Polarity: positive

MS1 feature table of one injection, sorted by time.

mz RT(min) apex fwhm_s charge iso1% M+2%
454.255 5.65 1.1e1 4 - - -
100.510 5.66 1.2e1 7 - - -
805.320 5.67 1.1e1 5 - - -
113.963 5.67 5.3e1 4 - - -
110.019 5.67 1.7e1 5 - - -
569.174 5.68 1.7e1 3 - - -
177.062 5.68 1.1e1 3 - - -
568.184 5.69 3.7e1 4 - - -
741.197 5.70 4.0e1 5 - - -
741.209 5.71 3.6e1 4 - - -
186.958 5.71 2.4e1 7 - - -
739.195 5.71 2.4e1 4 - - -
115.968 5.72 1.4e1 8 - - -
773.257 5.72 4.4e1 4 - - -
158.006 5.72 1.6e1 10 - - -
201.008 5.77 1.6e1 4 - - -
1124.670 5.78 1.7e1 5 - - -
413.044 5.78 3.8e1 5 - - -
330.079 5.78 3.1e1 4 - - -
111.986 5.79 1.4e1 2 - - -
659.172 5.80 3.0e1 7 - - -
115.964 5.80 1.2e1 3 - - -
210.026 5.84 3.5e1 4 - - -
227.026 5.84 2.5e1 4 - - -
100.511 5.88 1.6e1 16 - - -
121.033 5.89 2.6e1 4 - - -
139.041 5.89 4.7e1 3 - - -
831.245 5.90 2.8e1 3 - - -
171.154 5.90 1.4e1 5 - - -
832.224 5.91 1.7e1 3 - - -
1209.244 5.93 2.6e1 4 - - -
1462.930 5.93 2.4e1 3 - - -
155.000 5.94 3.5e1 13 - - -
128.954 5.94 4.9e1 11 - - -
128.950 5.95 4.1e1 7 - - -
159.972 5.95 1.1e1 6 - - -
201.015 5.96 1.9e1 6 - - -
1025.276 5.96 1.2e1 4 - - -
745.207 5.97 3.0e1 4 - - -
741.213 5.97 1.5e1 4 - - -
1471.559 5.98 2.0e1 6 - - -
158.007 5.98 1.8e1 11 - - -
193.126 5.99 2.9e1 4 - - -
169.975 5.99 1.2e1 6 - - -
282.061 6.00 2.8e1 3 - - -
110.020 6.00 1.6e1 17 - - -
631.173 6.02 4.1e1 5 1 58 -
130.968 6.04 4.3e1 15 - - -
1023.226 6.04 1.2e1 4 - - -
186.965 6.05 2.9e1 6 - - -
775.209 6.05 5.0e1 5 - - -
599.118 6.05 2.3e1 6 - - -
100.509 6.05 1.2e1 5 - - -
775.221 6.06 5.6e1 6 - - -
115.964 6.06 1.7e1 5 - - -
353.085 6.07 3.0e1 4 - - -
493.139 6.07 1.2e1 7 - - -
155.003 6.08 3.1e1 6 - - -
527.154 6.08 3.0e1 3 - - -
497.152 6.08 1.2e1 4 - - -
102.094 6.09 2.2e1 8 - - -
128.956 6.10 4.1e1 6 - - -
671.196 6.10 3.4e1 5 - - -
158.001 6.10 1.9e1 7 - - -
145.932 6.10 1.3e1 2 - - -
185.983 6.11 1.3e1 4 - - -
629.124 6.11 4.4e1 4 - - -
630.139 6.11 2.2e1 4 - - -
169.979 6.13 1.2e1 4 - - -
211.137 6.15 1.4e1 7 - - -
100.507 6.16 1.5e1 3 - - -
155.007 6.18 3.3e1 4 - - -
114.972 6.19 1.2e1 10 - - -
102.090 6.20 1.9e1 6 - - -
111.982 6.20 1.8e1 20 - - -
817.220 6.20 1.3e1 3 - - -
823.350 6.22 2.2e1 5 - - -
796.253 6.22 1.6e1 3 - - -
801.240 6.22 1.5e1 4 - - -
112.016 6.22 2.7e1 16 - - -
115.073 6.23 1.8e1 2 - - -
185.984 6.23 1.1e1 4 - - -
110.017 6.25 1.4e1 4 - - -
115.966 6.26 1.6e1 10 - - -
112.018 6.27 2.7e1 8 - - -
331.082 6.27 2.4e1 5 - - -
114.971 6.27 1.1e1 10 - - -
102.095 6.27 1.8e1 9 - - -
527.146 6.27 1.1e1 4 - - -
301.250 6.29 3.1e1 4 - - -
179.144 6.30 4.6e1 5 - - -
301.258 6.30 3.7e1 6 - - -
399.203 6.30 2.8e1 5 - - -
197.152 6.30 2.2e1 3 - - -
115.970 6.30 1.4e1 7 - - -
179.148 6.31 5.8e1 4 - - -
481.312 6.31 3.9e1 4 - - -
155.002 6.31 3.2e1 6 - - -
481.324 6.32 3.9e1 7 - - -
1048.516 6.32 1.3e1 3 - - -
201.010 6.33 2.3e1 11 - - -
110.020 6.33 2.1e1 12 - - -
475.122 6.33 2.1e1 4 - - -
714.312 6.33 1.9e1 4 - - -
847.263 6.34 1.5e1 3 - - -
185.988 6.34 1.4e1 6 - - -
478.163 6.35 4.0e1 3 - - -
457.125 6.35 2.9e1 5 - - -
479.159 6.36 2.1e1 3 - - -
100.511 6.37 1.5e1 14 - - -
177.058 6.38 3.9e1 6 - - -
779.243 6.38 3.2e1 2 - - -
281.229 6.38 2.7e1 4 - - -
807.210 6.38 2.6e1 5 - - -
417.079 6.38 2.0e1 6 - - -
810.284 6.39 4.2e1 4 1 46 -
806.186 6.39 2.7e1 5 - - -
447.231 6.39 2.0e1 4 - - -
825.295 6.39 1.8e1 5 - - -
574.183 6.39 1.3e1 4 - - -
892.223 6.40 1.3e1 3 - - -
556.158 6.41 4.4e1 4 - - -
195.142 6.42 1.7e1 6 - - -
115.961 6.42 1.2e1 5 - - -
102.092 6.43 2.5e1 9 - - -
729.207 6.44 5.6e1 7 - - -
779.223 6.44 3.3e1 4 - - -
419.098 6.44 6.3e1 3 1 27 -
405.119 6.46 2.3e1 4 - - -
139.988 6.46 1.6e1 4 - - -
848.271 6.46 1.2e1 5 - - -
186.960 6.49 3.5e1 5 - - -
111.980 6.49 1.6e1 5 - - -
115.964 6.49 1.5e1 5 - - -
896.282 6.49 1.1e1 3 - - -
186.966 6.50 2.9e1 9 - - -
185.987 6.50 2.0e1 7 - - -
158.005 6.51 2.0e1 3 - - -
130.968 6.54 4.3e1 18 - - -
110.020 6.55 2.3e1 10 - - -
111.518 6.57 1.1e1 4 - - -
155.000 6.59 3.5e1 44 - - -
567.305 6.59 2.7e1 4 - - -
568.322 6.59 1.4e1 4 - - -
800.287 6.60 1.9e1 4 - - -
729.380 6.60 1.9e1 3 - - -
271.214 6.60 1.6e1 6 - - -
102.092 6.61 2.1e1 5 - - -
158.005 6.61 1.9e1 6 - - -
1461.425 6.64 2.6e1 5 - - -
102.014 6.64 1.2e1 5 - - -
186.958 6.66 3.7e1 9 - - -
142.963 6.69 1.1e1 10 - - -
158.008 6.71 1.9e1 3 - - -
110.017 6.71 1.6e1 3 - - -
317.253 6.71 1.1e1 5 - - -
111.984 6.71 1.8e1 5 - - -
169.986 6.71 1.1e1 3 - - -
838.264 6.72 2.6e1 8 - - -
128.952 6.73 4.5e1 6 - - -
115.967 6.75 1.8e1 8 - - -
139.990 6.75 1.1e1 3 - - -
285.169 6.77 2.3e1 5 - - -
110.020 6.77 2.0e1 3 - - -
169.976 6.80 1.2e1 5 - - -
186.958 6.85 3.0e1 2 - - -
169.982 6.85 1.2e1 2 - - -
142.967 6.88 1.1e1 7 - - -
115.967 6.89 1.9e1 7 - - -
112.017 6.90 3.4e1 33 - - -
110.019 6.90 3.1e1 10 - - -
102.093 6.91 2.9e1 19 - - -
182.982 6.92 2.1e1 5 - - -
139.984 6.93 1.6e1 6 - - -
158.003 6.93 1.9e1 6 - - -
111.985 6.94 1.8e1 13 - - -
599.313 6.96 6.1e1 5 1 31 -
128.953 6.96 4.7e1 54 - - -
285.179 7.00 1.3e1 4 - - -
142.968 7.00 1.1e1 8 - - -
201.011 7.01 2.4e1 11 - - -
130.969 7.04 4.4e1 26 - - -
128.956 7.05 4.7e1 3 - - -
169.975 7.05 1.5e1 4 - - -
130.972 7.06 3.6e1 10 - - -
186.959 7.07 3.0e1 11 - - -
110.022 7.07 1.6e1 5 - - -
184.985 7.09 1.1e1 3 - - -
111.983 7.09 1.6e1 6 - - -
143.963 7.09 1.2e1 4 - - -
114.973 7.09 1.1e1 6 - - -
311.222 7.10 3.1e1 4 - - -
185.987 7.10 1.2e1 4 - - -
708.376 7.11 4.2e1 4 - - -
346.268 7.11 4.1e1 2 - - -
267.072 7.11 3.4e1 4 - - -
325.109 7.11 1.2e1 4 - - -
257.190 7.12 5.6e1 5 - - -
712.214 7.12 5.1e1 4 - - -
505.356 7.12 4.9e1 4 - - -
